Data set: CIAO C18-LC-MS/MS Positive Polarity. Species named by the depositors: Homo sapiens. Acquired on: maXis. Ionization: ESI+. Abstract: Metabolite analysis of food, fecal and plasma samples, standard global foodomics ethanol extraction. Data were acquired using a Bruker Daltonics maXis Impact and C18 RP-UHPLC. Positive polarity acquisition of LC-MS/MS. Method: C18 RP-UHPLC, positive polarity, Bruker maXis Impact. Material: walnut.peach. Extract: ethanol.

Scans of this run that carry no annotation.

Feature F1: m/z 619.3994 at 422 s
{"masses": [331.954, 393.971, 413.977, 415.975, 455.987, 475.995, 477.990, 540.006, 541.010, 558.017],
 "heights": [12, 22, 14, 13, 19, 22, 37, 100, 8, 34]}

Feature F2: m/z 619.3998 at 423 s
{"masses": [331.954, 393.971, 413.977, 415.974, 455.988, 475.994, 477.990, 540.006, 541.009, 558.017],
 "heights": [11, 24, 15, 15, 19, 23, 40, 100, 8, 35]}

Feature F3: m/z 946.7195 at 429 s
{"masses": [187.149, 203.180, 205.159, 249.185, 409.347, 410.350, 427.358, 437.342, 438.344, 455.353],
 "heights": [18, 42, 25, 21, 100, 31, 34, 74, 23, 49]}

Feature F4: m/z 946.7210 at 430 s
{"masses": [189.164, 203.180, 205.159, 249.185, 409.347, 410.350, 427.358, 437.342, 438.345, 455.352],
 "heights": [23, 45, 58, 29, 100, 29, 29, 73, 23, 49]}

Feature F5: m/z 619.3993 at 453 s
{"masses": [331.954, 393.972, 413.977, 415.973, 455.988, 475.994, 477.990, 540.007, 541.012, 558.017],
 "heights": [10, 19, 12, 12, 17, 21, 36, 100, 7, 28]}

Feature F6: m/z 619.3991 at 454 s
{"masses": [147.044, 331.953, 393.971, 413.977, 415.971, 455.987, 475.994, 477.989, 540.006, 558.018],
 "heights": [29, 12, 21, 13, 12, 18, 23, 38, 100, 33]}

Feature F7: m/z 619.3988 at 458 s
{"masses": [331.954, 393.971, 413.978, 415.973, 455.988, 475.993, 477.989, 540.006, 541.009, 558.017],
 "heights": [12, 22, 16, 15, 20, 21, 40, 100, 8, 33]}

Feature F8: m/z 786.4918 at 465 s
{"masses": [123.043, 137.058, 181.085, 184.074, 193.085, 195.101, 197.081, 209.078, 255.122, 786.486],
 "heights": [13, 9, 7, 100, 7, 7, 6, 7, 8, 12]}

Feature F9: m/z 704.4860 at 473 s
{"masses": [123.042, 137.058, 181.083, 184.074, 185.077, 193.085, 197.077, 209.078, 221.114, 704.487],
 "heights": [12, 7, 5, 100, 6, 5, 6, 8, 4, 12]}

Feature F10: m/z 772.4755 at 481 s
{"masses": [137.060, 231.175, 249.184, 277.181, 278.183, 337.275, 351.216, 613.446, 614.449, 631.458],
 "heights": [19, 10, 14, 100, 21, 18, 15, 84, 42, 31]}

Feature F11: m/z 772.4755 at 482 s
{"masses": [137.059, 249.184, 277.181, 278.184, 337.274, 351.216, 613.446, 614.450, 631.455, 632.458],
 "heights": [21, 17, 100, 17, 16, 15, 74, 25, 22, 8]}

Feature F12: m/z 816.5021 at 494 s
{"masses": [123.042, 137.057, 184.074, 185.078, 197.080, 209.079, 313.275, 321.204, 675.481, 814.521],
 "heights": [9, 12, 100, 11, 9, 11, 7, 11, 9, 18]}

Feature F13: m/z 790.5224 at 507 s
{"masses": [184.074, 185.076, 790.520],
 "heights": [100, 7, 23]}

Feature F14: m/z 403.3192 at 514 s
{"masses": [97.064, 115.076, 121.065, 123.041, 123.078, 139.006, 153.093, 171.140, 237.112, 403.318],
 "heights": [8, 7, 9, 13, 10, 7, 7, 17, 8, 100]}

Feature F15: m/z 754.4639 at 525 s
{"masses": [123.043, 137.059, 184.074, 249.184, 277.180, 278.183, 320.224, 613.447, 614.448, 615.455],
 "heights": [11, 29, 9, 15, 100, 13, 9, 100, 39, 10]}

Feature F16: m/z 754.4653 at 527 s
{"masses": [123.042, 137.059, 184.074, 197.077, 209.077, 237.111, 277.181, 278.182, 613.445, 614.450],
 "heights": [33, 32, 25, 20, 24, 22, 86, 22, 100, 59]}

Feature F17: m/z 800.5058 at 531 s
{"masses": [137.059, 184.072, 249.184, 277.181, 278.183, 320.224, 613.446, 614.451, 659.489, 660.492],
 "heights": [16, 13, 19, 100, 17, 11, 91, 37, 47, 22]}

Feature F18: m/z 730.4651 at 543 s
{"masses": [123.042, 137.060, 231.174, 249.185, 277.180, 278.185, 320.222, 589.446, 590.450, 591.448],
 "heights": [7, 20, 8, 15, 88, 14, 9, 100, 45, 8]}

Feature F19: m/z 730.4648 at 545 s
{"masses": [123.041, 137.060, 197.080, 209.078, 249.185, 277.180, 278.184, 320.222, 589.446, 590.452],
 "heights": [12, 30, 10, 10, 17, 89, 15, 11, 100, 41]}

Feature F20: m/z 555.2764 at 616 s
{"masses": [123.041, 137.058, 179.069, 181.083, 193.084, 195.101, 237.109, 251.126, 295.114, 295.154],
 "heights": [98, 95, 54, 100, 77, 53, 98, 56, 51, 66]}

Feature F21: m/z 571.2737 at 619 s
{"masses": [123.042, 137.056, 181.084, 195.099, 197.079, 209.078, 237.109, 251.126, 253.106, 329.158],
 "heights": [100, 40, 58, 42, 60, 57, 68, 30, 43, 37]}

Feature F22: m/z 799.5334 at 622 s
{"masses": [123.043, 184.075, 197.078, 209.076, 237.111, 255.118, 441.208, 519.294, 521.307, 799.532],
 "heights": [8, 13, 9, 5, 7, 5, 5, 9, 12, 100]}

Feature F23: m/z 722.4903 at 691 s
{"masses": [439.203, 495.267, 496.269, 551.328, 552.332, 607.391, 608.393, 663.454, 664.455, 685.435],
 "heights": [17, 94, 27, 100, 43, 98, 41, 65, 30, 59]}

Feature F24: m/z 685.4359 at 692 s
{"masses": [123.041, 195.100, 197.079, 209.078, 237.109, 323.146, 329.157, 369.187, 683.591, 685.435],
 "heights": [2, 1, 2, 1, 2, 2, 1, 2, 1, 100]}

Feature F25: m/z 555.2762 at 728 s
{"masses": [123.042, 137.057, 179.068, 181.083, 195.098, 197.078, 209.078, 237.110, 253.102, 267.120],
 "heights": [100, 52, 48, 51, 39, 42, 43, 79, 48, 37]}

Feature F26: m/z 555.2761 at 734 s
{"masses": [123.042, 137.058, 181.084, 193.085, 195.099, 197.079, 209.079, 237.110, 251.127, 295.113],
 "heights": [100, 39, 54, 49, 59, 39, 41, 87, 41, 43]}

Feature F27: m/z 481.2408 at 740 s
{"masses": [123.042, 163.074, 179.069, 181.084, 193.084, 235.130, 237.111, 251.125, 277.141, 479.264],
 "heights": [100, 36, 46, 43, 37, 42, 87, 41, 36, 40]}

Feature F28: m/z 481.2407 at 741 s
{"masses": [123.042, 181.085, 193.084, 197.078, 209.079, 223.094, 237.109, 251.126, 295.152, 481.243],
 "heights": [100, 40, 40, 37, 40, 49, 86, 41, 52, 39]}

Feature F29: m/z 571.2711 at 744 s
{"masses": [123.041, 137.057, 181.085, 195.099, 197.079, 209.079, 237.109, 251.127, 295.151, 329.156],
 "heights": [100, 44, 61, 44, 39, 46, 58, 36, 48, 37]}

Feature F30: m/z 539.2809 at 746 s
{"masses": [123.042, 137.058, 181.085, 193.085, 197.078, 235.132, 237.111, 251.125, 282.280, 295.154],
 "heights": [100, 42, 63, 51, 43, 46, 71, 44, 59, 66]}

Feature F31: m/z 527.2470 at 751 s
{"masses": [123.041, 137.058, 181.085, 193.085, 197.079, 209.079, 223.094, 237.112, 265.104, 267.120],
 "heights": [100, 33, 41, 31, 46, 73, 47, 32, 30, 54]}

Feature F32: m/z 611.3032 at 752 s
{"masses": [123.042, 137.057, 181.083, 197.078, 209.077, 237.111, 253.105, 311.145, 323.147, 329.155],
 "heights": [100, 42, 57, 58, 46, 58, 40, 43, 59, 39]}

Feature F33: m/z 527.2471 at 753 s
{"masses": [123.042, 137.057, 179.067, 181.083, 193.083, 197.079, 209.079, 235.130, 237.110, 267.119],
 "heights": [96, 61, 57, 81, 43, 45, 100, 41, 48, 57]}

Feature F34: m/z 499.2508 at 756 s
{"masses": [123.042, 137.059, 181.083, 193.083, 195.101, 197.078, 209.078, 235.131, 237.110, 295.150],
 "heights": [100, 41, 74, 49, 43, 45, 63, 39, 62, 37]}

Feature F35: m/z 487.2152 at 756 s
{"masses": [123.042, 137.057, 179.067, 181.083, 195.099, 197.078, 209.079, 223.095, 237.112, 267.118],
 "heights": [100, 31, 33, 62, 22, 33, 100, 32, 26, 28]}

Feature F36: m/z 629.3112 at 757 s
{"masses": [123.042, 137.058, 181.084, 195.099, 197.079, 209.079, 237.109, 295.151, 323.145, 329.158],
 "heights": [100, 65, 44, 42, 66, 54, 70, 41, 76, 75]}

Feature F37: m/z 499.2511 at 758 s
{"masses": [123.041, 137.058, 179.068, 181.084, 193.084, 195.098, 197.078, 209.078, 235.129, 237.109],
 "heights": [100, 42, 31, 56, 45, 49, 36, 56, 34, 75]}

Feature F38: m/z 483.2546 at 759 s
{"masses": [123.041, 179.067, 181.084, 193.084, 209.078, 223.096, 235.128, 237.109, 251.127, 481.240],
 "heights": [86, 54, 55, 42, 77, 43, 46, 100, 43, 41]}

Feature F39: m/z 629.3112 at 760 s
{"masses": [123.042, 137.058, 181.084, 195.100, 197.078, 209.078, 237.109, 295.151, 323.147, 329.156],
 "heights": [76, 71, 63, 62, 61, 100, 55, 60, 72, 98]}

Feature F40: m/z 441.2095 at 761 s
{"masses": [121.063, 123.042, 137.058, 179.068, 181.083, 193.083, 197.079, 209.077, 237.110, 251.127],
 "heights": [36, 100, 39, 40, 39, 37, 41, 42, 71, 48]}

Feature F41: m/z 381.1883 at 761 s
{"masses": [121.063, 123.042, 179.068, 193.085, 195.099, 209.079, 223.093, 237.109, 323.146, 381.187],
 "heights": [38, 63, 46, 36, 40, 100, 52, 46, 28, 55]}

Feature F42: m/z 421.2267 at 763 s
{"masses": [123.041, 146.982, 179.069, 193.083, 235.131, 237.110, 293.138, 419.279, 419.312, 421.228],
 "heights": [64, 31, 35, 61, 30, 51, 34, 31, 50, 100]}

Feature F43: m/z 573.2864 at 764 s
{"masses": [123.042, 137.058, 181.082, 193.084, 197.078, 237.109, 255.120, 311.145, 329.155, 571.502],
 "heights": [100, 41, 36, 29, 56, 44, 32, 37, 54, 29]}

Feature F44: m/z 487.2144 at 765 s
{"masses": [123.041, 137.058, 165.051, 181.085, 197.080, 209.079, 223.095, 237.109, 255.119, 267.121],
 "heights": [88, 34, 22, 42, 47, 100, 40, 29, 24, 38]}

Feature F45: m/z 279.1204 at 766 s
{"masses": [189.091, 191.104, 221.115, 222.118, 223.101, 233.112, 277.106, 277.138, 277.177, 279.121],
 "heights": [7, 9, 57, 16, 7, 15, 27, 11, 42, 100]}

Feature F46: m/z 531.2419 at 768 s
{"masses": [123.042, 137.057, 195.100, 197.079, 209.078, 211.093, 237.111, 255.120, 271.115, 529.457],
 "heights": [100, 48, 27, 58, 62, 36, 31, 32, 29, 37]}

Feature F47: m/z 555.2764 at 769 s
{"masses": [123.042, 137.056, 179.066, 181.083, 193.083, 209.079, 223.093, 237.110, 295.114, 295.151],
 "heights": [100, 52, 37, 59, 47, 60, 45, 80, 55, 43]}

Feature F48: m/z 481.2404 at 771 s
{"masses": [123.041, 137.058, 179.068, 181.084, 193.084, 209.079, 235.129, 237.109, 251.125, 481.242],
 "heights": [100, 29, 47, 31, 39, 48, 34, 62, 42, 35]}

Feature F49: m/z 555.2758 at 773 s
{"masses": [123.041, 137.058, 179.068, 181.084, 195.099, 197.078, 209.080, 237.109, 295.153, 311.146],
 "heights": [100, 56, 46, 75, 62, 48, 65, 78, 51, 59]}

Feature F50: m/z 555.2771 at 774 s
{"masses": [123.042, 137.057, 181.083, 193.082, 195.098, 197.078, 209.080, 237.111, 295.152, 311.151],
 "heights": [100, 47, 41, 37, 40, 41, 33, 66, 30, 36]}

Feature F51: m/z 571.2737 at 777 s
{"masses": [123.042, 137.057, 181.084, 195.099, 197.078, 209.078, 237.110, 255.121, 295.151, 311.145],
 "heights": [100, 43, 56, 31, 39, 48, 57, 27, 24, 28]}

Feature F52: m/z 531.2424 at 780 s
{"masses": [123.042, 137.058, 179.068, 195.100, 197.078, 209.080, 223.092, 255.122, 271.116, 529.426],
 "heights": [100, 57, 29, 28, 65, 42, 28, 34, 35, 36]}

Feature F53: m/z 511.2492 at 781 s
{"masses": [123.042, 137.057, 179.068, 181.084, 193.083, 209.079, 237.110, 265.105, 267.120, 509.254],
 "heights": [100, 43, 43, 47, 53, 88, 52, 39, 65, 47]}

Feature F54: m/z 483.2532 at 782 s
{"masses": [121.063, 123.042, 179.068, 181.083, 193.083, 195.097, 197.079, 209.079, 237.109, 295.152],
 "heights": [40, 96, 44, 44, 41, 43, 37, 50, 100, 41]}

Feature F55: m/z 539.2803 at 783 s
{"masses": [123.042, 181.084, 193.084, 195.099, 209.079, 237.110, 282.281, 295.115, 295.151, 537.258],
 "heights": [100, 69, 51, 53, 69, 98, 56, 43, 47, 57]}
